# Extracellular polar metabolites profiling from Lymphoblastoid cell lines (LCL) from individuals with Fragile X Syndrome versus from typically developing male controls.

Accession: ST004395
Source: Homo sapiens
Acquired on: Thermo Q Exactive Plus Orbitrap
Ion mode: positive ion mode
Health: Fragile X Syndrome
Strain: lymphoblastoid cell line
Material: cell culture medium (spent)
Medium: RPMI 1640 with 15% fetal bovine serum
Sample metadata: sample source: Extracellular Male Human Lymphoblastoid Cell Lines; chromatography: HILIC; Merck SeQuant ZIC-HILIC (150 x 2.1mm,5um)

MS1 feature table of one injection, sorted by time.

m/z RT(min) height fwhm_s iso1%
168.946 2.70 2.6e4 20 -
133.105 2.70 2.6e4 17 -
238.045 2.72 6.0e4 28 -
152.082 2.75 2.0e5 26 -
227.175 2.75 6.2e4 25 -
207.124 2.75 3.8e4 22 -
126.077 2.75 3.6e4 32 -
168.138 2.75 2.8e4 22 -
156.113 2.75 2.5e4 10 -
249.134 2.77 8.8e4 23 -
268.148 2.77 8.1e4 20 -
269.211 2.77 3.4e4 74 -
84.064 2.77 3.1e4 16 -
154.123 2.77 3.1e4 63 -
138.066 2.80 2.9e5 17 -
171.185 2.80 1.1e5 31 -
181.097 2.80 5.3e4 68 -
188.107 2.80 4.3e4 70 -
146.060 2.80 4.2e4 22 -
247.144 2.80 3.9e4 9 -
758.220 2.80 3.7e4 28 -
133.076 2.80 3.6e4 33 -
144.113 2.80 3.5e4 31 -
209.103 2.80 3.3e4 22 -
173.078 2.80 3.3e4 15 -
156.158 2.80 3.2e4 33 -
232.119 2.80 3.0e4 20 -
314.269 2.80 2.9e4 48 -
327.300 2.80 2.8e4 10 -
168.066 2.80 2.3e4 12 -
138.091 2.82 2.0e5 13 -
215.158 2.82 3.6e4 22 -
131.081 2.82 3.3e4 38 -
152.107 2.82 3.0e4 13 -
158.081 2.82 2.8e4 15 -
176.093 2.85 3.6e4 44 -
88.095 2.85 3.1e4 23 -
99.100 2.85 2.9e4 22 -
114.104 2.87 3.8e4 12 -
188.110 2.87 3.4e4 26 -
93.041 2.87 3.2e4 25 -
168.123 2.89 6.1e4 17 -
684.201 2.89 3.6e4 63 -
175.086 2.92 8.3e4 19 -
259.201 2.92 2.6e4 12 -
170.129 2.92 2.6e4 13 -
120.056 2.94 5.5e4 17 -
184.889 2.94 4.0e4 32 -
184.108 2.94 3.8e4 16 -
174.149 2.94 2.9e4 17 -
112.040 2.94 2.6e4 6 -
265.075 2.97 9.6e4 13 -
150.055 2.97 3.9e4 32 -
187.060 2.99 3.6e4 17 -
166.032 2.99 2.9e4 9 -
186.124 2.99 2.9e4 10 -
902.813 2.99 2.8e4 16 -
206.139 3.02 1.4e5 20 -
224.029 3.02 5.7e4 19 -
118.069 3.02 3.1e4 12 -
161.071 3.04 4.2e4 15 -
178.035 3.04 4.1e4 55 -
113.112 3.04 3.4e4 9 -
310.129 3.04 3.1e4 7 -
154.134 3.04 2.7e4 13 -
425.445 3.04 2.7e4 13 -
163.123 3.04 2.6e4 13 -
150.027 3.04 2.4e4 13 -
74.099 3.06 7.8e4 10 -
203.081 3.06 6.6e4 35 -
114.104 3.06 4.7e4 44 -
181.133 3.06 3.6e4 61 -
113.060 3.06 3.5e4 45 -
116.053 3.06 3.4e4 25 -
369.428 3.06 3.1e4 10 -
174.007 3.06 2.9e4 12 -
296.044 3.06 2.5e4 16 -
260.185 3.09 1.7e5 39 -
211.108 3.09 1.2e5 23 -
181.108 3.09 8.1e4 35 -
76.076 3.09 4.7e4 76 -
136.062 3.09 4.6e4 79 -
130.032 3.09 2.7e4 20 -
156.113 3.09 2.3e4 13 -
105.034 3.11 9.2e4 28 -
191.053 3.11 6.4e4 22 -
174.055 3.11 5.7e4 28 -
201.123 3.11 3.4e4 23 -
265.118 3.14 4.3e4 33 -
140.069 3.14 4.1e4 31 -
158.081 3.14 3.1e4 7 -
142.142 3.14 2.7e4 17 -
132.056 3.16 5.3e4 113 -
180.065 3.16 5.3e4 29 -
182.084 3.16 5.1e4 66 -
185.184 3.16 3.1e4 41 -
157.994 3.16 3.0e4 9 -
218.211 3.16 2.9e4 28 -
399.027 3.19 1.8e5 19 -
226.107 3.19 1.4e5 45 -
484.004 3.19 3.2e4 16 -
211.119 3.21 7.5e4 20 -
318.279 3.21 2.7e4 13 -
300.201 3.21 2.4e4 12 -
123.066 3.23 7.3e4 60 -
146.060 3.23 5.1e4 19 -
225.123 3.23 4.2e4 79 -
426.140 3.26 7.7e4 19 -
287.080 3.26 3.8e4 42 -
121.076 3.26 3.6e4 19 -
753.081 3.26 3.5e4 12 -
123.043 3.26 3.4e4 9 -
116.962 3.26 3.2e4 16 -
86.084 3.26 2.9e4 26 -
127.061 3.26 2.9e4 31 -
124.052 3.28 2.1e5 15 -
140.107 3.28 6.2e4 139 -
154.061 3.28 4.0e4 7 -
89.073 3.28 3.6e4 19 -
209.103 3.28 3.0e4 15 -
119.060 3.31 9.8e4 15 -
400.030 3.31 4.3e4 15 -
198.124 3.31 4.2e4 60 -
101.116 3.31 4.2e4 42 -
206.103 3.31 3.7e4 25 -
87.100 3.31 3.5e4 32 -
200.128 3.31 3.2e4 28 -
75.094 3.31 3.1e4 23 -
135.092 3.31 3.1e4 20 -
159.168 3.31 2.8e4 20 -
425.137 3.33 3.0e5 26 -
127.039 3.33 5.6e4 17 -
198.112 3.33 5.0e4 73 -
285.200 3.33 4.9e4 70 -
251.102 3.33 3.5e4 16 -
157.994 3.33 2.9e4 13 -
235.119 3.35 6.9e4 15 -
179.073 3.35 5.9e4 29 -
184.108 3.35 5.5e4 28 -
272.185 3.35 5.3e4 32 -
127.050 3.35 4.3e4 106 -
163.123 3.35 3.7e4 17 -
214.971 3.35 3.7e4 67 -
85.040 3.35 3.5e4 54 -
315.328 3.35 3.3e4 41 -
175.119 3.35 3.2e4 7 -
231.206 3.35 2.8e4 12 -
130.164 3.35 2.5e4 16 -
150.991 3.35 2.5e4 10 -
369.428 3.35 2.4e4 13 -
150.058 3.38 1.2e5 16 -
252.053 3.38 7.7e4 12 -
154.912 3.38 4.2e4 33 -
199.108 3.38 3.7e4 62 -
187.098 3.38 3.6e4 33 -
170.129 3.38 3.0e4 25 -
185.128 3.38 3.0e4 9 -
210.112 3.38 2.4e4 17 -
160.097 3.40 9.0e4 25 -
186.112 3.40 7.7e4 26 -
144.113 3.40 4.5e4 38 -
168.102 3.40 4.4e4 64 -
139.018 3.40 3.5e4 23 -
207.124 3.40 3.1e4 17 -
187.108 3.40 2.8e4 15 -
150.027 3.40 2.7e4 9 -
159.100 3.43 4.6e4 74 -
74.099 3.43 3.9e4 13 -
133.105 3.43 2.8e4 38 -
330.165 3.45 5.6e4 25 -
520.374 3.45 4.8e4 107 -
144.065 3.45 4.4e4 41 -
140.070 3.45 4.2e4 17 -
186.008 3.45 4.1e4 73 -
192.123 3.45 4.0e4 35 -
213.123 3.45 3.7e4 41 -
375.223 3.45 3.1e4 10 -
206.154 3.45 3.1e4 15 -
158.173 3.48 5.5e4 45 -
170.117 3.48 4.6e4 110 -
162.112 3.48 3.3e4 17 -
664.456 3.48 3.2e4 29 -
140.037 3.48 2.7e4 15 -
212.085 3.48 2.7e4 9 -
74.098 3.50 8.0e4 16 -
680.479 3.50 3.4e4 42 -
88.095 3.50 3.3e4 45 -
188.129 3.50 2.9e4 7 -
290.102 3.52 1.2e5 29 -
213.160 3.52 5.1e4 105 -
263.096 3.55 1.3e5 17 -
216.123 3.55 4.4e4 73 -
234.917 3.55 3.8e4 22 -
197.103 3.57 1.3e5 16 -
154.086 3.57 8.7e4 39 -
233.092 3.57 4.6e4 17 -
126.077 3.57 3.3e4 26 -
149.071 3.60 4.9e4 61 -
153.113 3.60 3.4e4 22 -
261.121 3.60 2.8e4 22 -
130.065 3.62 3.7e4 48 -
174.149 3.62 3.2e4 20 -
134.060 3.65 3.1e5 6 -
173.165 3.65 5.0e4 112 -
183.113 3.65 4.2e4 49 -
140.070 3.65 3.7e4 23 -
133.134 3.65 3.1e4 28 -
88.079 3.67 4.5e4 13 -
229.191 3.67 3.7e4 68 -
184.889 3.67 3.5e4 20 -
220.119 3.69 4.2e4 17 -
669.203 3.69 3.7e4 23 -
253.128 3.69 3.5e4 26 -
170.072 3.72 2.4e5 16 -
244.154 3.72 8.2e4 29 -
486.292 3.72 5.9e4 131 -
135.066 3.72 5.0e4 41 -
99.067 3.72 4.6e4 80 -
551.631 3.72 4.3e4 84 -
185.184 3.72 3.4e4 10 -
127.061 3.72 3.3e4 16 -
121.040 3.74 1.6e5 22 -
560.470 3.74 4.8e4 121 -
169.108 3.74 4.3e4 103 -
138.043 3.74 3.7e4 13 -
101.116 3.74 3.1e4 12 -
569.498 3.74 3.1e4 14 -
113.071 3.77 2.2e5 272 -
120.056 3.77 1.2e5 14 -
184.097 3.77 5.5e4 29 -
204.124 3.77 4.7e4 94 -
134.118 3.77 4.6e4 77 -
85.040 3.77 4.5e4 15 -
154.075 3.77 4.1e4 12 -
195.076 3.77 3.8e4 13 -
188.110 3.77 3.4e4 30 -
195.113 3.77 3.4e4 15 -
142.142 3.77 3.1e4 7 -
177.077 3.77 2.9e4 9 -
193.097 3.79 8.2e4 13 -
108.081 3.79 7.4e4 149 -
113.082 3.79 6.1e4 77 -
183.185 3.79 5.7e4 12 -
186.124 3.79 4.5e4 48 -
98.984 3.79 4.5e4 120 -
157.994 3.79 4.4e4 19 -
758.219 3.79 3.5e4 49 -
185.092 3.79 3.5e4 23 -
286.237 3.79 3.0e4 17 -
198.185 3.79 2.9e4 32 -
196.077 3.81 1.8e5 16 -
286.103 3.81 6.9e4 22 -
417.376 3.81 6.1e4 152 -
177.102 3.81 3.0e4 13 -
171.078 3.84 3.1e5 13 -
230.247 3.84 2.5e5 25 14
271.074 3.84 1.8e5 22 -
186.076 3.84 1.2e5 19 -
347.140 3.84 9.5e4 10 -
136.112 3.84 5.8e4 84 -
138.128 3.84 3.7e4 17 -
213.093 3.84 3.4e4 13 -
235.080 3.84 3.2e4 39 -
83.050 3.84 3.2e4 64 -
154.061 3.86 2.9e5 20 -
142.086 3.86 2.3e5 20 -
106.065 3.86 7.5e4 16 -
195.081 3.86 5.1e4 13 -
211.108 3.86 4.3e4 20 -
170.103 3.89 8.2e4 14 -
170.099 3.89 6.4e4 17 -
108.056 3.89 5.1e4 113 -
321.059 3.89 5.0e4 20 -
218.139 3.89 4.3e4 17 -
214.108 3.89 4.1e4 28 -
198.149 3.89 4.0e4 39 -
200.128 3.89 4.0e4 23 -
186.185 3.89 3.8e4 77 -
168.138 3.89 3.1e4 22 -
242.113 3.91 7.4e4 30 -
229.154 3.91 5.9e4 25 -
339.264 3.91 5.8e4 93 -
113.112 3.91 4.4e4 13 -
144.077 3.91 3.2e4 10 -
133.079 3.94 5.9e4 126 -
179.118 3.94 4.8e4 10 -
83.086 3.94 4.8e4 70 -
141.077 3.94 2.8e4 10 -
377.145 3.96 2.4e5 22 24
305.085 3.96 1.3e5 20 -
113.103 3.96 4.7e4 115 -
164.070 3.96 3.7e4 12 -
126.077 3.96 3.2e4 19 -
388.253 3.96 3.0e4 12 -
122.060 3.98 1.4e5 17 -
167.081 3.98 1.3e5 36 -
162.055 3.98 1.1e5 14 -
399.127 3.98 6.8e4 22 -
141.983 3.98 5.1e4 38 -
206.081 3.98 4.4e4 13 -
219.080 3.98 4.3e4 16 -
287.080 3.98 4.1e4 35 -
154.123 3.98 3.6e4 20 -
183.149 4.01 6.8e4 75 -
206.117 4.01 5.1e4 33 -
229.191 4.01 4.7e4 16 -
314.268 4.01 3.3e4 16 -
198.076 4.03 9.1e4 26 -
313.133 4.03 7.1e4 16 -
209.128 4.03 4.9e4 29 -
119.090 4.03 4.5e4 29 -
229.118 4.03 3.8e4 29 -
100.087 4.03 3.8e4 12 -
99.067 4.03 3.4e4 13 -
180.088 4.06 2.5e5 20 -
170.154 4.06 4.3e4 22 -
203.183 4.06 2.9e4 12 -
151.116 4.08 4.8e4 13 -
169.061 4.08 4.6e4 28 -
163.133 4.10 3.6e4 19 -
188.107 4.10 3.5e4 29 -
190.107 4.13 3.2e5 51 -
115.095 4.13 7.3e4 95 -
191.092 4.13 6.4e4 139 -
234.133 4.13 5.0e4 51 -
121.076 4.13 4.6e4 65 -
198.112 4.13 4.5e4 40 -
209.102 4.13 4.5e4 36 -
152.107 4.13 3.3e4 10 -
130.154 4.13 3.0e4 16 -
158.081 4.15 1.8e5 27 -
150.066 4.15 5.1e4 123 -
503.319 4.15 3.8e4 99 -
140.070 4.18 1.1e5 17 -
151.097 4.18 9.9e4 14 -
85.029 4.18 6.1e4 23 -
154.912 4.18 3.1e4 17 -
357.087 4.20 6.5e4 25 -
269.211 4.20 4.7e4 19 -
338.104 4.20 4.4e4 17 -
285.200 4.20 4.2e4 10 -
89.060 4.20 4.1e4 55 -
99.100 4.20 3.7e4 27 -
335.126 4.20 3.7e4 9 -
87.100 4.20 3.1e4 22 -
273.059 4.23 2.7e5 16 -
289.033 4.23 8.9e4 13 -
184.060 4.23 7.3e4 25 -
156.042 4.23 7.3e4 65 -
76.076 4.23 4.1e4 13 -
296.135 4.25 2.5e5 16 -
257.149 4.25 1.4e5 35 -
140.070 4.25 8.6e4 16 -
89.108 4.25 6.0e4 78 -
201.196 4.25 5.4e4 27 -
71.069 4.25 5.0e4 112 -
172.112 4.25 4.2e4 96 -
180.065 4.27 2.8e5 19 -
197.128 4.27 1.9e5 23 -
227.102 4.27 1.6e5 27 -
208.133 4.27 9.3e4 46 -
233.067 4.27 5.1e4 10 -
178.035 4.27 4.3e4 59 -
160.152 4.27 4.1e4 19 -
194.081 4.27 4.0e4 32 -
228.123 4.27 4.0e4 38 -
133.105 4.27 3.8e4 10 -
190.050 4.27 3.5e4 26 -
76.357 4.27 3.2e4 20 -
91.054 4.30 1.6e5 32 -
224.111 4.30 1.0e5 26 -
268.104 4.30 7.0e4 19 -
107.061 4.30 6.6e4 141 -
165.139 4.30 5.0e4 83 -
189.113 4.30 4.7e4 110 -
230.139 4.30 4.4e4 16 -
152.118 4.30 3.3e4 28 -
143.154 4.32 2.5e5 35 -
250.051 4.32 1.2e5 81 -
272.160 4.32 4.7e4 38 -
177.077 4.32 4.2e4 35 -
247.129 4.32 3.9e4 9 -
121.040 4.32 3.5e4 14 -
153.066 4.35 3.3e5 23 -
213.123 4.35 4.1e4 29 -
684.201 4.35 3.9e4 43 -
127.061 4.35 3.7e4 22 -
212.164 4.35 3.6e4 12 -
230.175 4.35 3.2e4 17 -
125.090 4.35 3.2e4 10 -
532.353 4.35 3.1e4 9 -
267.173 4.37 2.2e5 48 -
223.119 4.37 2.0e5 46 -
99.075 4.37 5.0e4 59 -
139.018 4.37 4.7e4 29 -
211.108 4.37 4.6e4 12 -
291.116 4.39 3.5e5 32 22
257.113 4.39 2.9e5 17 -
222.087 4.39 1.1e5 19 -
419.061 4.39 9.3e4 55 -
